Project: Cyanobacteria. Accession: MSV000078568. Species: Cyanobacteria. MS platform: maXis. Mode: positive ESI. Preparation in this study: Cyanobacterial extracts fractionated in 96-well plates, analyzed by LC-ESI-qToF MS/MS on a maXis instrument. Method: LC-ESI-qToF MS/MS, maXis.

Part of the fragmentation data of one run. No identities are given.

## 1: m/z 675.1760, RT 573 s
ms2 <- data.frame(x = c(584.244, 565.278, 672.629, 588.269, 529.263, 573.248, 271.194, 220.936, 321.878, 587.263, 287.044, 226.951, 402.811, 324.895, 514.189, 404.930, 356.918, 672.425, 262.927, 615.265, 574.248, 586.256, 671.255, 505.343, 553.247, 576.891, 202.063, 501.231, 539.825, 628.251, 273.219, 467.212, 473.846, 530.251, 469.785, 523.595),
  rel_int = c(100, 97, 66, 65, 61, 61, 55, 54, 53, 53, 50, 49, 49, 48, 45, 44, 43, 43, 41, 41, 40, 40, 40, 39, 39, 39, 38, 38, 38, 38, 37, 37, 37, 37, 36, 36))

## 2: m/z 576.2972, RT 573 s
ms2 <- data.frame(x = c(574.399, 235.097, 485.522, 573.389, 288.922, 158.964, 573.905, 298.168, 442.875, 574.792, 526.482, 235.132, 498.224, 462.873, 231.099, 439.145, 226.950, 307.972, 374.872, 569.285, 242.920),
  rel_int = c(100, 56, 55, 55, 53, 46, 45, 44, 43, 43, 41, 40, 40, 39, 38, 37, 35, 35, 35, 35, 34))

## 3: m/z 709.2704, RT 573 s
ms2 <- data.frame(x = c(367.317, 368.320, 706.499, 645.265, 549.788, 334.866, 573.161, 618.364, 218.924, 158.978, 244.925, 455.216, 261.149, 614.234, 619.577, 705.505, 446.730, 616.816, 637.229, 515.897, 592.837, 707.503, 332.231, 705.979, 232.890, 525.875, 662.478, 707.439, 379.339, 678.555, 226.947, 200.959, 362.937, 642.920, 702.779, 407.160),
  rel_int = c(100, 14, 12, 12, 11, 11, 11, 10, 10, 9, 9, 9, 9, 9, 9, 9, 8, 8, 8, 8, 8, 8, 8, 8, 7, 7, 7, 7, 7, 7, 7, 7, 7, 7, 7, 7))

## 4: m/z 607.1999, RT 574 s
ms2 <- data.frame(x = c(547.269, 548.274, 460.226, 461.232, 549.275, 447.218, 505.223, 263.128, 505.262, 578.260, 462.239, 515.245, 487.243, 576.386, 575.261, 491.204, 473.228, 519.238, 226.958, 336.927, 519.273, 592.266, 579.294, 434.238, 520.240, 576.883, 449.239, 532.252, 580.294, 364.044, 550.279, 604.393, 433.244, 432.194, 605.346),
  rel_int = c(100, 52, 15, 15, 14, 12, 11, 11, 9, 9, 8, 8, 7, 7, 7, 6, 6, 6, 5, 5, 5, 5, 5, 5, 5, 5, 4, 4, 4, 4, 4, 4, 4, 4, 4))

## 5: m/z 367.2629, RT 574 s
ms2 <- data.frame(x = c(298.045, 365.234, 364.815, 331.224, 365.138, 301.173, 365.317, 320.862, 350.347, 252.874, 365.268, 195.062, 280.195, 313.230, 229.107, 236.950),
  rel_int = c(100, 98, 83, 81, 79, 71, 68, 65, 65, 62, 62, 60, 60, 59, 57, 56))

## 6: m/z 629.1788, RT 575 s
ms2 <- data.frame(x = c(220.934, 598.406, 599.408, 256.116, 218.918, 344.206, 625.318, 548.260, 424.896, 557.435, 238.254, 482.376, 492.432, 266.057, 315.216, 598.905, 423.770, 158.966, 277.145, 482.192, 360.885, 378.937, 515.242, 614.472, 626.304, 468.853, 546.249, 562.380, 627.307, 570.235),
  rel_int = c(100, 71, 61, 50, 43, 41, 40, 39, 39, 39, 38, 37, 37, 36, 36, 36, 35, 34, 34, 34, 33, 33, 33, 33, 33, 32, 32, 32, 29, 26))

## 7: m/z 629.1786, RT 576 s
ms2 <- data.frame(x = c(561.328, 317.148, 492.874, 598.386, 626.408, 535.761, 565.716, 511.239, 626.622, 424.906, 459.199, 354.809, 527.220, 226.956, 361.270, 369.379, 276.152, 564.222, 575.256, 583.048, 185.136, 288.909, 598.248, 621.294, 627.314),
  rel_int = c(100, 96, 94, 90, 85, 83, 83, 81, 81, 79, 79, 77, 77, 75, 75, 75, 73, 71, 71, 71, 69, 67, 67, 67, 60))

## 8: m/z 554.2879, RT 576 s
ms2 <- data.frame(x = c(551.640, 551.342, 550.628, 177.126, 185.136, 271.270, 492.538, 552.258, 167.017, 226.964, 542.548, 216.921, 221.938, 552.579, 421.250, 543.881, 551.895, 552.637),
  rel_int = c(100, 98, 80, 78, 75, 75, 75, 75, 73, 70, 69, 66, 62, 61, 56, 56, 53, 41))

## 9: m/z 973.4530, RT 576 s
ms2 <- data.frame(x = c(629.274, 630.273, 631.278, 702.860, 651.261, 226.952, 632.278, 362.916, 969.668, 451.890, 771.834, 873.792, 580.130, 694.197, 838.834, 934.257, 294.944, 304.931, 498.904, 868.289, 430.891, 564.936, 566.938, 901.837, 270.978, 566.891, 770.869, 772.857, 903.344, 574.140, 603.233, 175.032, 589.915),
  rel_int = c(100, 31, 13, 8, 8, 6, 6, 6, 6, 6, 5, 5, 5, 5, 5, 5, 4, 4, 4, 4, 4, 4, 4, 4, 4, 4, 4, 4, 4, 4, 4, 4, 4))

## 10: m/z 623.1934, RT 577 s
ms2 <- data.frame(x = c(545.255, 620.411, 546.261, 226.951, 621.492, 574.258, 621.367, 535.253, 605.285, 459.224, 416.870, 476.223, 554.861, 585.105, 257.106, 349.260, 606.272, 573.239, 316.240, 378.893, 487.212, 503.224, 566.289, 338.115, 545.311, 555.871, 621.158, 477.223, 554.363, 418.892, 463.207, 554.253, 541.224, 333.789, 421.228, 479.224),
  rel_int = c(100, 77, 76, 50, 45, 42, 37, 35, 35, 34, 33, 33, 30, 29, 28, 28, 28, 27, 26, 26, 26, 26, 26, 25, 25, 25, 25, 24, 24, 24, 24, 24, 23, 23, 23, 23))

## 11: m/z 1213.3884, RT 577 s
ms2 <- data.frame(x = c(607.294, 608.290, 609.301, 606.289, 1157.984, 834.213, 1100.176, 604.782, 610.300, 630.264, 697.276, 264.928, 466.382, 879.818, 911.068, 466.218, 226.955, 518.104, 524.830, 1086.732, 466.889, 519.265, 611.091, 438.887, 530.870, 634.882, 1178.806, 378.901, 468.804, 1078.763, 267.845, 575.264, 629.280, 809.953, 606.667, 645.279),
  rel_int = c(100, 36, 23, 8, 6, 6, 6, 5, 5, 5, 5, 5, 5, 5, 5, 5, 5, 5, 5, 5, 5, 5, 5, 5, 5, 5, 5, 5, 5, 5, 4, 4, 4, 4, 4, 4))

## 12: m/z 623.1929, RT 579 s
ms2 <- data.frame(x = c(564.270, 545.251, 620.905, 547.296, 450.245, 621.275, 620.405, 546.261, 520.023, 479.229, 562.263, 573.250, 449.237, 565.273, 574.238, 477.227, 518.571, 340.363, 621.440, 523.755, 607.565, 605.026, 446.213, 528.946, 605.272, 336.916, 551.259, 111.118, 513.233, 518.254, 566.295, 619.399, 519.244, 341.269, 487.245, 499.212),
  rel_int = c(100, 53, 36, 35, 34, 34, 30, 30, 29, 27, 27, 27, 25, 25, 24, 23, 22, 22, 22, 21, 21, 21, 20, 19, 19, 19, 19, 18, 18, 18, 18, 18, 18, 17, 17, 17))

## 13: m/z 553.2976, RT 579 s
ms2 <- data.frame(x = c(550.621, 551.623, 455.330, 456.788, 551.343, 515.120, 550.355, 177.115, 243.162, 294.936, 446.116, 477.192, 216.920, 257.049, 489.155, 164.095, 352.899, 550.444),
  rel_int = c(100, 90, 61, 58, 56, 55, 55, 54, 54, 51, 51, 49, 46, 46, 43, 42, 40, 38))

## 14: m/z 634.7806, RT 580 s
ms2 <- data.frame(x = c(605.280, 158.966, 226.950, 362.928, 573.246, 430.912, 545.257, 633.149, 606.286, 589.450, 598.388, 330.245, 329.241, 546.256, 563.265, 603.280, 498.898, 567.895, 227.960, 273.111, 526.107, 265.097, 300.134, 574.259, 499.906, 185.130, 244.925, 504.234, 444.428, 305.167, 293.271, 518.232, 598.899, 291.226, 433.198, 546.341),
  rel_int = c(100, 91, 85, 79, 71, 64, 64, 49, 44, 43, 43, 39, 38, 36, 31, 31, 30, 29, 27, 27, 27, 26, 25, 24, 23, 23, 23, 23, 22, 22, 21, 20, 20, 19, 19, 19))

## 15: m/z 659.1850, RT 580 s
ms2 <- data.frame(x = c(542.228, 527.205, 629.270, 628.264, 627.252, 630.271, 543.242, 509.203, 510.199, 605.287, 657.367, 599.264, 528.207, 592.808, 597.251, 226.956, 521.881, 242.930, 482.198, 358.299, 597.763, 274.738, 585.242, 435.247, 528.013, 621.968, 377.342, 573.272, 497.195, 636.619, 261.159, 657.433, 637.900, 656.546, 309.234, 514.242),
  rel_int = c(100, 79, 68, 65, 49, 39, 32, 28, 24, 23, 23, 23, 22, 19, 18, 18, 17, 16, 16, 16, 15, 15, 15, 15, 15, 15, 14, 14, 14, 14, 13, 13, 13, 13, 13, 13))

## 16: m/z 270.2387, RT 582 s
ms2 <- data.frame(x = c(140.113, 111.118, 95.061, 155.110),
  rel_int = c(100, 88, 68, 61))

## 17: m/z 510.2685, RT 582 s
ms2 <- data.frame(x = c(508.543, 135.060, 224.920, 507.335, 289.795, 214.156, 351.207, 232.122, 228.227, 306.892, 235.133, 383.739, 373.705, 507.138, 133.087, 308.894, 325.149, 402.798, 469.140, 277.094, 477.422, 373.205, 492.563, 318.310, 465.166, 507.862, 176.030, 499.352, 499.841, 233.099, 341.331, 226.953, 508.335, 442.862),
  rel_int = c(100, 49, 43, 42, 39, 38, 38, 37, 36, 36, 36, 36, 34, 34, 33, 33, 33, 32, 32, 30, 30, 29, 29, 28, 28, 28, 26, 26, 26, 26, 26, 23, 23, 21))

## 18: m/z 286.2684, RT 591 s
ms2 <- data.frame(x = c(284.295, 284.332, 217.118, 269.128, 233.113, 243.881, 229.214, 244.839, 262.903, 268.306, 205.188, 216.916, 284.157, 149.131, 179.092, 237.123, 135.115, 263.895, 284.187, 220.938),
  rel_int = c(100, 25, 17, 11, 10, 10, 9, 9, 9, 9, 9, 9, 8, 8, 8, 8, 8, 8, 8, 7))

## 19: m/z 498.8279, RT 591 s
ms2 <- data.frame(x = c(226.950, 158.966, 294.937, 495.848, 185.891, 362.927, 496.813, 309.176, 495.334, 90.992, 267.180, 455.349, 252.882, 473.125, 475.435, 386.178, 364.938, 373.315, 283.192, 242.163, 246.864, 496.242, 496.557, 238.141, 298.221, 494.519, 496.371, 430.914, 227.031, 497.240, 404.024, 292.919, 431.185, 495.967),
  rel_int = c(100, 33, 28, 25, 18, 18, 18, 13, 13, 12, 11, 10, 10, 10, 10, 10, 9, 9, 9, 9, 9, 8, 8, 8, 8, 8, 8, 8, 8, 8, 7, 7, 7, 7))

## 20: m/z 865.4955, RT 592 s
ms2 <- data.frame(x = c(226.954, 158.961, 288.920, 362.928, 608.450, 592.829, 143.096, 447.927, 761.047, 828.860, 714.913, 243.018, 356.916, 675.300, 289.154, 311.926, 456.828, 706.996, 863.539, 465.211, 728.787, 438.155, 491.722, 294.935, 498.892, 600.255, 624.642, 336.929, 524.814, 829.342, 842.552, 333.958, 576.398, 614.167, 861.657, 252.878),
  rel_int = c(100, 77, 73, 65, 61, 59, 56, 54, 54, 54, 53, 51, 51, 51, 49, 49, 49, 49, 49, 48, 48, 47, 47, 46, 46, 46, 46, 45, 45, 45, 45, 44, 44, 44, 44, 43))

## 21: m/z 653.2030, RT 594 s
ms2 <- data.frame(x = c(579.259, 580.262, 465.227, 503.245, 535.270, 480.252, 594.284, 536.272, 466.231, 593.275, 581.266, 481.253, 504.243, 479.244, 621.266, 551.264, 595.282, 562.255, 622.275, 561.250),
  rel_int = c(100, 32, 29, 21, 20, 17, 13, 10, 10, 9, 8, 8, 7, 7, 4, 4, 4, 4, 4, 4))

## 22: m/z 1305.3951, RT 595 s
ms2 <- data.frame(x = c(653.295, 654.299, 594.272, 593.276, 655.304, 226.947, 621.265, 652.291, 675.281, 622.273, 685.478, 1237.799, 1241.422, 706.842, 979.391),
  rel_int = c(100, 45, 14, 13, 10, 7, 7, 7, 4, 4, 4, 3, 3, 3, 3))

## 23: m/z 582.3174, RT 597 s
ms2 <- data.frame(x = c(158.965, 302.221, 446.890, 214.184, 226.953, 244.983, 243.172, 497.964, 321.166, 447.890, 554.864, 551.331, 389.332, 143.854, 331.820, 579.625, 382.273, 243.937, 362.944, 449.099, 512.920, 578.717, 579.925, 257.246, 326.826, 377.893, 378.905, 456.233, 384.841, 580.642, 571.406, 547.343, 548.345, 227.968, 448.795, 572.406),
  rel_int = c(100, 83, 82, 78, 72, 71, 69, 67, 65, 65, 64, 62, 60, 59, 59, 59, 58, 56, 56, 56, 56, 56, 56, 55, 55, 55, 55, 54, 53, 53, 51, 50, 50, 49, 49, 49))

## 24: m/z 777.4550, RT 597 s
ms2 <- data.frame(x = c(226.951, 775.892, 214.146, 487.359, 507.877, 501.844, 555.920, 294.949, 592.330, 775.565, 336.940, 371.167, 657.408, 211.997, 440.161, 774.869, 242.934, 583.399, 158.965, 262.919, 362.910, 679.417, 733.366, 361.260, 587.796, 584.245, 761.069, 775.404, 173.150, 212.035, 511.231, 576.856, 593.013, 609.260, 712.080, 200.956),
  rel_int = c(100, 42, 37, 37, 34, 34, 33, 32, 32, 32, 31, 31, 31, 30, 30, 30, 30, 30, 28, 28, 28, 28, 28, 27, 27, 26, 26, 25, 24, 24, 24, 24, 24, 24, 24, 23))

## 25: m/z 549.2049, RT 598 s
ms2 <- data.frame(x = c(547.263, 476.218, 447.218, 519.269, 448.217, 522.296, 413.275, 504.786, 435.254, 461.237, 521.289, 533.484, 243.940, 445.236, 518.279, 475.221, 533.249, 157.094, 398.892, 433.195, 473.232, 546.774, 311.318, 379.163, 489.228, 126.054, 408.223, 461.207, 504.244, 158.965, 518.247, 546.396, 226.950, 352.217, 448.262, 546.878),
  rel_int = c(100, 53, 45, 41, 36, 36, 32, 30, 30, 30, 27, 25, 25, 25, 23, 23, 23, 22, 22, 22, 22, 22, 21, 21, 21, 21, 21, 21, 21, 20, 20, 20, 20, 20, 20, 20))

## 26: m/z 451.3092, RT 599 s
ms2 <- data.frame(x = c(413.264, 381.309, 138.057, 402.861, 315.949, 398.733, 414.276, 395.838, 448.281, 371.161),
  rel_int = c(100, 38, 36, 36, 34, 31, 31, 30, 29, 22))

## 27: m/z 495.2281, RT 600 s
ms2 <- data.frame(x = c(226.952, 362.926, 158.966, 107.089, 288.918, 475.500, 493.440, 493.262, 327.715, 430.920, 254.143, 475.747, 411.700, 459.286, 464.735, 424.890, 492.294, 459.789, 480.564, 492.523, 207.100, 368.414, 408.066, 426.150, 253.218, 294.942, 377.008, 432.393, 493.374, 195.155, 254.279, 357.138, 373.334),
  rel_int = c(100, 17, 16, 9, 9, 9, 9, 8, 8, 7, 7, 7, 7, 7, 7, 7, 7, 6, 6, 6, 6, 6, 6, 6, 6, 6, 6, 6, 6, 5, 5, 5, 5))

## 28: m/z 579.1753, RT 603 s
ms2 <- data.frame(x = c(503.244, 535.267, 536.272, 507.269, 504.249, 452.218, 505.249, 551.264, 475.254, 552.263, 420.231, 577.388, 537.266, 421.238, 405.211, 406.215, 461.230, 491.250, 477.261, 493.222, 465.257, 477.189, 146.092, 478.243, 231.104, 303.146, 333.170, 464.234, 549.992, 383.188, 422.248, 378.911, 488.219, 508.278, 337.781, 419.225),
  rel_int = c(100, 67, 33, 31, 26, 21, 18, 14, 13, 11, 10, 9, 8, 8, 8, 8, 8, 8, 8, 8, 7, 7, 7, 7, 7, 7, 7, 6, 6, 6, 6, 6, 6, 6, 6, 6))

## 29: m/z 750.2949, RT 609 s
ms2 <- data.frame(x = c(709.378, 711.377, 710.384, 226.953, 632.441, 747.845, 713.395, 746.845, 218.935, 747.424, 478.844, 158.965, 710.112, 598.215, 686.752, 732.408, 736.777, 379.896, 488.432, 522.579, 525.846, 696.330, 551.351, 631.450, 692.828, 710.632, 430.905, 507.137, 594.493, 327.154, 385.225, 252.873, 702.660, 294.942, 415.221, 612.880),
  rel_int = c(100, 76, 71, 29, 15, 15, 14, 14, 12, 12, 11, 10, 9, 9, 9, 9, 9, 9, 9, 9, 9, 9, 9, 9, 9, 9, 8, 8, 8, 8, 8, 8, 8, 7, 7, 7))

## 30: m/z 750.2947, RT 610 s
ms2 <- data.frame(x = c(709.379, 710.379, 711.381, 712.385, 226.953, 746.842, 747.849, 693.356, 200.949, 695.353, 709.452, 710.059, 383.356, 273.956, 374.882, 588.540, 694.341, 713.426, 361.227, 716.975, 262.926, 271.088, 314.211, 371.139, 441.282, 324.922, 271.987, 282.888, 294.941, 669.779, 705.094, 381.286, 405.847, 633.437, 680.633, 654.301),
  rel_int = c(100, 65, 52, 20, 17, 16, 16, 14, 12, 12, 11, 10, 10, 9, 9, 9, 9, 9, 8, 8, 8, 8, 8, 8, 8, 8, 8, 8, 8, 8, 8, 7, 7, 7, 7, 7))

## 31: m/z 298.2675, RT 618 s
ms2 <- data.frame(x = c(184.889, 258.278, 282.189, 120.068, 209.793, 253.887, 112.117, 158.961, 199.171, 296.191, 134.060, 287.054, 233.090, 182.895, 252.875),
  rel_int = c(100, 35, 31, 31, 27, 26, 25, 25, 25, 25, 25, 25, 23, 21, 18))

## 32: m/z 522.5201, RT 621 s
ms2 <- data.frame(x = c(270.312, 320.864, 252.886, 351.188, 470.498, 459.411, 409.213, 395.724, 429.486, 226.950, 471.747, 519.569, 216.917, 306.673, 456.856, 518.998, 369.070, 437.449, 115.120, 321.861, 387.173, 496.439, 520.532, 291.205, 371.158, 406.469),
  rel_int = c(100, 44, 40, 35, 35, 33, 31, 30, 29, 28, 28, 28, 28, 28, 28, 28, 27, 27, 27, 26, 26, 26, 25, 25, 25, 25))

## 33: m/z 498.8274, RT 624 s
ms2 <- data.frame(x = c(226.951, 496.338, 294.939, 362.920, 158.963, 428.232, 148.187, 433.300, 429.019, 479.248, 495.835, 496.793, 331.204, 237.105, 357.146, 139.151, 311.262, 144.928, 292.956, 316.285, 496.576, 200.946, 363.943, 184.890, 496.535, 439.139, 318.870, 363.332, 388.849, 430.909, 495.561),
  rel_int = c(100, 17, 14, 13, 12, 10, 9, 9, 9, 9, 9, 9, 8, 8, 8, 8, 8, 7, 7, 7, 7, 7, 7, 7, 7, 7, 7, 7, 7, 7, 6))

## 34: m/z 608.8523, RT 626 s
ms2 <- data.frame(x = c(430.903, 472.901, 226.953, 231.089, 573.332, 135.011, 443.895, 243.140, 200.950, 242.932, 601.453, 173.156, 227.954, 605.418, 372.175, 524.943, 606.385, 509.551, 522.589, 419.360, 473.837, 500.745, 591.311, 600.442, 301.199, 569.089, 282.313, 375.905, 607.330, 284.302, 607.294, 428.365, 576.343, 498.277, 575.502, 283.320),
  rel_int = c(100, 70, 62, 62, 59, 54, 54, 52, 48, 48, 48, 46, 45, 43, 42, 42, 42, 41, 41, 39, 39, 39, 39, 39, 38, 38, 38, 38, 38, 37, 37, 36, 36, 35, 35, 34))

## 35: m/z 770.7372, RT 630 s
ms2 <- data.frame(x = c(498.903, 226.951, 430.913, 566.885, 362.921, 158.963, 431.923, 702.863, 701.385, 363.917, 135.002, 294.939, 228.964, 272.702, 500.947, 634.863, 364.939, 704.867, 499.902, 290.133, 500.911, 215.901, 131.106, 645.383, 152.983, 263.126, 698.983, 708.845, 488.784, 565.136, 636.860, 722.532, 235.181, 339.187, 438.498, 768.174),
  rel_int = c(100, 82, 72, 55, 54, 38, 25, 24, 22, 17, 15, 15, 13, 13, 13, 12, 12, 12, 12, 11, 11, 11, 10, 10, 10, 10, 10, 10, 10, 10, 10, 10, 10, 10, 10, 10))

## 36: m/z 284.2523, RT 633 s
ms2 <- data.frame(x = c(111.118, 98.104, 107.085, 260.078, 222.865, 161.151, 247.253, 216.919, 282.128, 215.883, 218.117, 243.881, 138.048, 281.203, 261.896, 124.120, 171.057, 265.148, 187.087, 282.249, 266.288),
  rel_int = c(100, 92, 90, 90, 87, 83, 78, 75, 75, 73, 73, 72, 70, 68, 67, 63, 62, 62, 60, 58, 55))

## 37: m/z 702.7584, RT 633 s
ms2 <- data.frame(x = c(430.913, 226.951, 362.925, 498.901, 566.888, 158.964, 699.005, 430.120, 699.726, 432.918, 431.909, 634.883, 439.517, 670.485, 624.364, 634.795, 228.949, 272.088, 700.444, 672.950, 636.998, 227.950, 270.980, 389.274, 413.277, 565.278, 135.002, 364.753, 699.477, 226.196, 441.281, 441.323, 633.081, 174.954, 294.943, 574.823),
  rel_int = c(100, 72, 56, 54, 26, 17, 13, 13, 11, 10, 10, 10, 10, 9, 9, 9, 8, 8, 8, 8, 8, 7, 7, 7, 7, 7, 7, 7, 7, 7, 7, 7, 7, 7, 7, 7))

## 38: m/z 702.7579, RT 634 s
ms2 <- data.frame(x = c(226.950, 430.914, 498.901, 158.964, 362.929, 431.919, 634.865, 699.432, 566.882, 159.966, 410.208, 486.297, 566.817, 451.312, 505.301, 432.915, 64.927, 297.250, 567.438, 425.699, 683.434, 393.285, 359.806, 363.921, 499.905, 634.434, 253.877, 308.879, 367.235, 90.977, 298.896, 395.937, 315.161, 699.004, 227.960, 700.514),
  rel_int = c(100, 75, 39, 38, 20, 16, 12, 12, 11, 10, 10, 10, 10, 9, 9, 9, 8, 8, 8, 8, 8, 8, 8, 8, 8, 8, 7, 7, 7, 7, 7, 7, 7, 7, 7, 5))

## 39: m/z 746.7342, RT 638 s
ms2 <- data.frame(x = c(709.382, 710.383, 226.951, 711.382, 158.969, 592.824, 693.338, 608.872, 282.892, 202.128, 237.105, 155.115, 362.920, 227.960, 297.134, 339.202, 474.934, 294.939, 389.844, 432.912, 420.796, 459.189, 710.446, 566.880, 694.336, 743.815, 268.927, 446.872, 744.594, 616.396, 632.427, 379.893, 476.922, 676.896, 681.107, 200.960),
  rel_int = c(100, 23, 21, 18, 14, 12, 12, 11, 10, 10, 10, 9, 8, 7, 7, 7, 7, 7, 7, 7, 7, 7, 7, 7, 7, 7, 6, 6, 6, 6, 6, 6, 6, 6, 6, 6))

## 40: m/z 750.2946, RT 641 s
ms2 <- data.frame(x = c(709.379, 711.381, 710.383, 226.951, 712.385, 713.390, 498.892, 747.846, 746.512, 712.454, 145.099, 184.075, 628.540, 746.844, 514.893, 372.951, 524.839, 379.924, 420.845, 666.833, 158.974, 504.296, 710.618, 386.832, 570.467, 598.762, 200.065, 298.006, 448.894, 499.014, 523.631, 695.331, 298.831, 493.407, 667.455, 320.864),
  rel_int = c(100, 70, 62, 28, 23, 12, 12, 10, 9, 9, 8, 8, 8, 8, 8, 8, 8, 7, 7, 7, 7, 7, 7, 7, 7, 7, 7, 6, 6, 6, 6, 6, 6, 6, 6, 6))
